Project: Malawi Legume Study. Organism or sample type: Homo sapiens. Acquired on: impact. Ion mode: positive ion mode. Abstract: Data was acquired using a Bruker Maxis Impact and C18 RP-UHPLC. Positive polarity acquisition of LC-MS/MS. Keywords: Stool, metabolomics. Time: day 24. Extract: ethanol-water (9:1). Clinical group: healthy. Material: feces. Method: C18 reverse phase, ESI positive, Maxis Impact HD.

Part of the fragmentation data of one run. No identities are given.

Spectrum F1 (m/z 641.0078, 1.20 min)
83.0193[44]
178.1091[61]
254.9350[48]
300.0299[44]
422.9286[50]
429.2677[41]
463.0150[41]
549.4953[42]
602.0341[47]
603.0375[64]
617.9727[47]
621.0086[45]
631.0002[48]
641.0043[100]

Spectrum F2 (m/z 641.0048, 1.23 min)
192.0013[17]
197.0137[18]
290.0063[22]
296.1257[19]
333.8561[17]
419.4554[27]
462.9909[17]
508.0001[30]
518.0114[17]
535.9070[18]
582.0383[17]
602.0397[52]
622.0084[27]
641.0048[100]

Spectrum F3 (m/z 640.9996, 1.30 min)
160.0318[31]
164.9598[26]
247.9310[40]
263.1451[34]
273.8595[32]
288.9502[27]
340.0313[34]
355.9477[28]
360.0051[32]
518.0009[40]
598.7546[35]
602.0242[87]
603.0289[27]
641.0028[100]

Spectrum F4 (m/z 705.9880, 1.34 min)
87.0527[6]
190.9678[8]
389.2030[6]
398.0217[6]
424.9902[5]
435.9850[8]
554.0027[6]
569.9955[6]
601.9557[9]
602.0349[9]
644.0118[100]
645.0139[17]
665.9537[5]
705.9776[39]

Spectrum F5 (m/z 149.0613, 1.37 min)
84.9615[8]
97.0042[8]
105.0331[11]
108.8483[6]
121.0959[5]
122.0201[9]
130.0023[8]
130.0894[5]
132.0034[5]
146.0274[4]
149.0594[100]

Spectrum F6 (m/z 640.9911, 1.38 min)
165.0306[40]
204.0856[48]
242.9728[57]
252.9356[38]
266.0286[38]
277.0299[56]
280.8956[44]
313.9845[44]
341.0703[44]
393.9787[46]
471.4907[40]
577.9479[40]
602.0186[100]
622.0230[63]

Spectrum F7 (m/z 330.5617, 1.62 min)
117.0692[8]
147.9102[7]
149.0588[100]
150.0676[12]
192.0372[8]
208.0595[11]
210.0435[8]
220.0331[8]
264.0233[10]
272.0147[12]
282.0248[56]
285.1110[9]
288.9547[11]
300.0260[11]

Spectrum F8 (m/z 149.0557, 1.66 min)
88.0753[11]
92.0483[6]
98.9992[8]
105.0331[17]
134.0970[8]
149.0584[100]

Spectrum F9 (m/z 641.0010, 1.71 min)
177.0341[29]
208.9620[24]
261.9748[30]
273.0164[43]
340.9801[26]
358.2460[26]
399.9987[30]
441.0328[26]
508.9576[27]
538.0059[27]
567.2111[27]
582.0215[52]
602.0345[50]
641.0038[100]

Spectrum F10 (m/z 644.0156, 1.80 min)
247.9285[4]
308.0008[3]
376.1028[4]
423.0406[3]
434.4085[3]
498.0033[3]
540.0093[3]
582.0154[3]
602.0120[12]
637.9568[3]
641.0072[11]
641.5076[4]
642.0176[6]
644.0101[100]

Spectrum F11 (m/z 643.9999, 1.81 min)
245.9520[3]
291.1366[2]
298.3410[3]
335.1167[3]
500.6095[3]
517.8785[3]
537.1853[3]
576.9005[3]
581.1223[3]
584.0185[3]
602.0233[19]
641.0026[22]
641.4940[4]
644.0065[100]

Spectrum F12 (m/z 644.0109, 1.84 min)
183.9621[2]
230.1029[2]
382.3462[2]
476.9990[2]
510.1478[2]
531.5529[2]
602.0222[6]
603.0247[2]
624.2148[2]
635.8465[2]
635.9189[2]
641.0035[12]
641.5118[2]
644.0109[100]

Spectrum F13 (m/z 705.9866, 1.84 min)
312.9882[9]
485.0246[11]
518.8301[12]
540.0140[10]
543.0372[10]
582.0146[13]
591.8114[10]
602.0198[22]
621.9695[9]
623.0428[12]
643.5413[9]
644.0092[100]
645.0145[25]
705.9866[39]

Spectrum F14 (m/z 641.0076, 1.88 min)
147.1152[16]
158.0622[14]
218.1295[15]
233.0849[18]
274.9448[15]
330.9925[20]
459.9841[15]
508.7450[15]
540.0229[21]
561.9254[25]
579.6198[21]
602.0247[55]
639.3134[25]
640.9985[100]

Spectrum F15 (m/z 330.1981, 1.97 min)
86.0962[55]
110.0726[15]
126.0547[55]
149.0601[80]
156.0766[31]
183.1468[100]
211.1464[52]
225.1291[21]
265.1271[14]
274.1526[14]
294.1834[20]
313.1961[14]
326.8899[15]
330.1952[58]

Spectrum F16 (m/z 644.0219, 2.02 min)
99.0533[15]
298.6961[18]
338.0228[15]
391.9818[16]
477.6637[14]
481.1498[21]
494.4743[13]
507.9553[15]
508.9357[20]
519.5338[13]
623.0192[13]
638.7875[13]
641.0041[100]
642.0197[30]

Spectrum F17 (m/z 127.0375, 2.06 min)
84.9611[42]
101.9858[6]
110.0598[6]
127.0375[100]

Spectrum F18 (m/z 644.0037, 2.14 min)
158.1078[5]
206.9406[4]
213.9868[4]
217.1230[4]
479.9829[4]
518.0157[4]
522.0688[4]
582.0001[6]
602.0251[15]
622.0305[5]
641.0037[16]
641.5107[10]
642.4996[4]
644.0099[100]

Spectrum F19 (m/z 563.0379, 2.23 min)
140.0182[6]
229.1244[11]
258.0144[7]
271.0374[9]
293.0146[100]
294.0171[23]
294.9296[8]
295.0034[17]
311.0233[7]
402.9953[7]
463.9539[8]
485.1139[8]
487.2561[8]
499.9393[7]

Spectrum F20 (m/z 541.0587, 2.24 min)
108.0438[7]
156.0107[83]
235.9841[7]
236.0956[10]
241.0065[8]
247.9394[7]
255.9409[7]
271.0311[100]
272.0319[17]
290.0135[7]
338.1203[8]
344.9710[8]
390.9332[7]
430.8654[7]

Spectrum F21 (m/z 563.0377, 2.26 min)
271.0497[7]
277.1002[7]
289.9998[7]
293.0119[100]
294.0120[11]
311.0223[11]
331.2183[7]
337.1017[9]
363.0183[10]
387.6901[7]
456.9774[7]
465.0802[8]
476.1075[7]
498.1787[6]

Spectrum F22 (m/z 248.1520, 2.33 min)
84.0781[21]
111.8406[13]
112.1106[22]
113.0686[19]
129.1362[12]
147.0445[32]
155.1150[11]
178.9313[11]
205.0216[13]
207.0863[11]
225.0922[92]
226.1014[20]
229.1975[18]
248.1539[100]

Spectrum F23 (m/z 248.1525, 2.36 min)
84.0813[5]
112.1150[7]
113.0713[6]
115.1050[8]
129.1366[15]
131.0473[5]
147.0450[33]
155.1177[30]
225.0921[100]
227.1409[13]
229.2043[27]
230.2097[10]
240.1399[6]
248.1522[73]

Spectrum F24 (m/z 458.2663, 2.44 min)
136.0396[9]
199.9885[9]
206.1137[24]
207.0708[9]
222.1153[17]
241.0431[16]
253.0784[9]
271.0442[8]
294.0981[8]
323.0869[9]
417.1087[9]
423.0877[9]
439.1782[22]
458.2695[100]

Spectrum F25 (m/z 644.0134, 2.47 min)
150.0843[7]
245.9465[7]
337.1031[9]
380.0672[8]
398.0400[6]
405.0613[10]
494.5041[10]
519.0112[7]
555.6508[8]
602.0262[9]
613.0298[7]
641.0015[18]
642.0057[7]
644.0063[100]

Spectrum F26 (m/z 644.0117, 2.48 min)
230.9407[7]
289.0595[6]
370.9522[5]
486.5352[5]
559.4160[5]
582.0093[7]
602.0332[21]
603.0264[9]
609.0604[5]
615.2220[6]
622.0618[5]
641.0009[14]
641.5223[5]
644.0143[100]

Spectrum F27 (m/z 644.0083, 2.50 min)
157.1374[7]
227.0289[6]
354.0816[5]
386.0098[6]
405.1874[7]
497.1411[8]
539.9969[6]
600.9166[5]
602.0211[23]
622.0568[6]
637.3317[6]
640.9980[26]
641.9674[6]
644.0150[100]

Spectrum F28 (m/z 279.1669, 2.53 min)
86.0976[14]
120.0796[100]
121.0835[14]
133.0624[10]
139.0817[9]
150.0568[11]
159.0056[9]
163.0400[8]
164.1106[12]
170.9593[8]
193.0489[9]
263.1400[9]
274.9353[11]
279.1706[35]

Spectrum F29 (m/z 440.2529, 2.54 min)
99.9844[13]
119.0481[19]
147.0412[32]
148.0500[15]
178.0579[10]
199.0644[17]
206.0792[9]
206.1212[54]
223.1468[13]
275.1169[10]
277.1903[29]
294.2155[21]
423.2320[11]
440.2500[100]

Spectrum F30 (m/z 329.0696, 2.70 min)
86.0903[9]
91.0532[17]
149.0604[50]
161.1036[8]
170.0822[8]
193.0166[9]
193.1532[9]
195.0146[9]
229.0395[34]
252.0502[9]
311.0206[9]
327.0320[9]
327.1734[11]
329.0706[100]

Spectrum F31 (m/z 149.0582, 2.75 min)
121.0643[6]
130.0900[8]
131.9730[6]
138.0291[8]
139.0270[5]
149.0604[100]

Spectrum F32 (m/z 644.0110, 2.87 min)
149.0661[6]
221.9397[5]
342.0850[5]
404.3639[7]
412.7065[6]
451.8454[6]
452.1162[7]
477.9937[8]
542.5812[7]
640.0397[6]
641.0055[12]
641.5110[24]
642.4008[7]
644.0090[100]

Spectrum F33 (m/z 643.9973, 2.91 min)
220.0328[6]
255.0345[8]
305.0086[7]
336.2116[6]
371.9404[8]
391.9784[7]
463.0646[9]
586.9794[9]
602.0280[11]
604.1536[7]
622.0026[9]
641.0004[30]
641.8015[7]
644.0040[100]

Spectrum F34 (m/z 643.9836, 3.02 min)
86.0918[20]
149.0616[22]
267.0221[19]
275.0022[21]
332.2173[20]
398.0693[28]
495.1117[22]
513.9789[18]
532.9311[19]
594.0842[18]
602.0239[56]
641.0001[100]
641.4959[44]
641.8423[19]

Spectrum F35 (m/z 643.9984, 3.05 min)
88.0361[61]
125.0531[48]
240.7569[61]
253.0784[57]
324.6812[55]
330.1279[52]
384.4623[48]
397.9880[79]
465.2437[51]
537.1927[51]
559.7257[69]
602.0146[70]
622.0424[100]
640.9970[94]

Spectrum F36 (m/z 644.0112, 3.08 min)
198.0847[4]
208.0515[6]
227.0939[5]
334.0933[4]
345.9529[5]
364.0834[5]
387.6989[5]
391.9043[5]
455.4607[4]
467.1542[4]
544.9980[4]
640.9987[17]
641.4830[5]
644.0099[100]

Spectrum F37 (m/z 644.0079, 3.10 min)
353.0274[4]
416.9972[5]
475.1164[4]
478.9413[4]
497.2187[4]
535.5571[4]
555.3070[4]
589.0134[4]
621.8207[5]
641.0052[21]
641.1462[4]
641.4256[6]
641.5085[11]
644.0092[100]

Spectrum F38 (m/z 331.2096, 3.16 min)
93.0693[3]
111.0805[3]
121.0584[3]
149.0614[25]
150.0630[3]
155.0721[2]
277.1730[2]
282.0837[2]
298.9052[3]
308.1227[2]
324.9417[3]
329.1623[10]
329.1974[11]
331.2095[100]

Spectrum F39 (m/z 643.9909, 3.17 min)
159.0997[37]
289.9378[32]
298.9441[32]
345.1559[48]
485.1346[35]
492.1728[39]
515.3410[34]
522.0369[36]
571.0540[32]
598.6067[35]
602.0234[100]
606.2298[33]
640.9932[84]
641.4937[43]

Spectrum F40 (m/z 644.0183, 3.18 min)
181.1107[9]
246.9231[14]
267.9401[13]
271.0964[10]
372.8128[9]
412.0726[8]
416.5080[9]
499.6821[8]
561.9992[10]
602.0352[18]
622.0191[14]
641.0009[32]
641.2415[10]
644.0090[100]

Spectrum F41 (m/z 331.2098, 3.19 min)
107.0506[1]
123.0422[3]
136.0399[1]
147.1220[3]
148.0870[2]
149.0584[24]
187.0990[1]
199.0192[2]
226.0457[2]
249.0953[2]
253.0247[2]
261.2482[2]
329.1932[5]
331.2093[100]

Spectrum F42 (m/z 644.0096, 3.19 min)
148.0385[5]
200.0271[5]
303.2289[5]
352.9484[7]
364.9705[4]
431.1422[5]
601.1249[5]
602.0226[11]
617.5811[6]
640.9991[10]
641.4862[5]
641.5403[5]
642.4981[5]
644.0096[100]

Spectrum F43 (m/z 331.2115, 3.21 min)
95.0795[2]
149.0584[38]
150.0620[3]
167.0997[2]
181.0689[3]
211.1326[3]
227.1204[4]
258.1972[2]
263.0606[3]
280.0115[3]
289.1873[3]
318.9164[3]
329.1927[14]
331.2074[100]

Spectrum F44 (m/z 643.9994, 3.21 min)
168.0045[39]
227.0574[53]
281.0495[37]
314.2039[57]
369.0373[43]
385.0216[48]
391.4151[42]
476.1896[56]
497.0596[37]
506.9266[40]
514.0709[39]
602.0180[100]
622.0206[42]
641.0043[82]

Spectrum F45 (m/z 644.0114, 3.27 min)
153.0106[4]
173.0921[5]
200.1395[5]
205.0536[5]
340.1843[4]
352.4212[4]
414.9604[4]
422.1436[5]
429.1087[4]
463.4510[4]
616.2612[4]
635.3207[4]
640.9916[6]
644.0088[100]

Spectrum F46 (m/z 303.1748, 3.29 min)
85.0600[8]
86.0957[7]
96.0825[9]
124.0742[16]
138.0897[12]
146.0627[9]
167.1228[12]
180.1022[100]
225.0130[9]
225.0400[10]
282.0810[12]
291.1305[9]
295.1216[9]
301.1614[9]

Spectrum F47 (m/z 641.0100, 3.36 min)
153.0764[45]
223.0231[45]
237.1426[58]
267.9470[42]
314.0066[53]
323.1002[51]
341.1081[42]
379.1329[47]
381.1287[44]
399.7544[50]
467.1157[51]
505.6885[44]
564.3019[45]
602.0248[100]

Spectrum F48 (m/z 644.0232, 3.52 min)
241.0740[35]
265.1540[37]
308.0345[35]
337.1066[44]
413.2019[49]
428.2801[35]
435.5173[34]
455.0490[34]
545.0766[38]
602.0236[92]
610.9529[39]
640.9796[70]
641.0108[100]
641.9955[43]

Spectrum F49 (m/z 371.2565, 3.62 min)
169.1032[16]
211.1531[27]
229.1635[16]
247.9337[17]
261.1879[16]
320.1049[15]
335.2377[22]
349.0080[46]
353.2467[100]
353.9758[15]
354.2513[29]
360.0099[25]
369.0145[20]
371.2620[85]

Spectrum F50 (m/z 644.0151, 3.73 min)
147.0533[8]
181.0899[5]
246.9944[7]
319.1306[6]
347.1111[7]
362.3374[6]
431.2608[6]
436.9250[7]
438.8784[6]
461.2829[6]
465.0829[7]
596.2990[6]
602.0276[23]
644.0107[100]

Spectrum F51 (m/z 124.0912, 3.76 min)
99.9479[100]
108.9978[97]

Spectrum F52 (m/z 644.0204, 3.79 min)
165.0910[100]
181.0232[60]
301.1538[49]
339.1097[60]
344.2356[56]
350.7963[49]
393.1281[54]
408.1127[60]
420.4262[53]
474.4818[61]
550.7518[56]
552.5477[56]
602.0287[72]
642.3546[56]

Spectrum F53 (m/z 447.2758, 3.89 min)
160.0399[71]
163.0771[60]
163.1110[60]
182.0847[62]
297.1292[100]
299.2388[62]
304.1345[62]
324.1461[62]
333.2184[91]
374.6691[81]
382.0079[79]
392.1546[64]
401.1978[69]
419.0789[83]

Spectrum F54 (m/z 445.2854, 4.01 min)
139.0778[54]
155.1085[44]
159.1036[81]
164.0468[52]
186.0067[46]
235.1255[65]
278.0752[59]
303.2715[54]
326.0649[69]
339.1551[100]
355.1660[50]
364.0019[48]
421.4657[50]
442.7162[54]

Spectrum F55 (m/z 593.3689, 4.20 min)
89.0589[58]
102.0669[13]
133.0852[34]
177.1110[12]
178.1069[10]
221.1355[16]
225.1573[9]
232.1299[18]
270.9046[8]
283.1725[8]
343.1670[100]
344.1708[25]
590.2966[13]
591.3152[91]

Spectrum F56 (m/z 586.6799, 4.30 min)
80.0545[17]
89.0585[100]
102.0684[25]
124.0814[60]
133.0861[63]
134.0901[22]
146.0925[15]
166.0907[22]
177.1120[58]
188.1041[27]
221.1143[18]
243.1484[18]
276.1594[16]
343.1668[51]

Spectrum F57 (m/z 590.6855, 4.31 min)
80.0536[21]
89.0584[58]
102.0616[24]
124.0801[40]
133.0872[68]
144.0781[40]
146.0936[26]
177.1144[61]
188.1057[28]
210.1135[24]
276.1580[24]
343.1672[100]
344.1744[28]
346.1955[30]

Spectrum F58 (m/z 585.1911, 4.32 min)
80.0544[12]
87.0460[13]
89.0584[73]
102.0656[33]
124.0805[34]
133.0857[100]
146.0938[22]
155.0980[13]
166.0879[13]
168.1070[23]
177.1114[42]
221.1413[28]
309.1920[12]
343.1635[17]

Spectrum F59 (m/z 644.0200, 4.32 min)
181.0074[7]
216.1032[9]
232.1290[10]
234.0994[7]
263.0576[7]
308.9078[7]
336.0173[7]
355.2614[8]
389.1473[8]
615.2106[8]
623.2836[7]
628.1500[14]
641.0017[9]
644.0113[100]

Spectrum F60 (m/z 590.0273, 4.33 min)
80.0541[23]
87.0459[19]
89.0595[72]
102.0674[24]
133.0859[100]
155.0987[37]
168.1064[16]
177.1106[46]
188.1048[22]
199.1330[23]
301.1562[14]
343.1690[75]
344.1676[16]
466.2349[16]
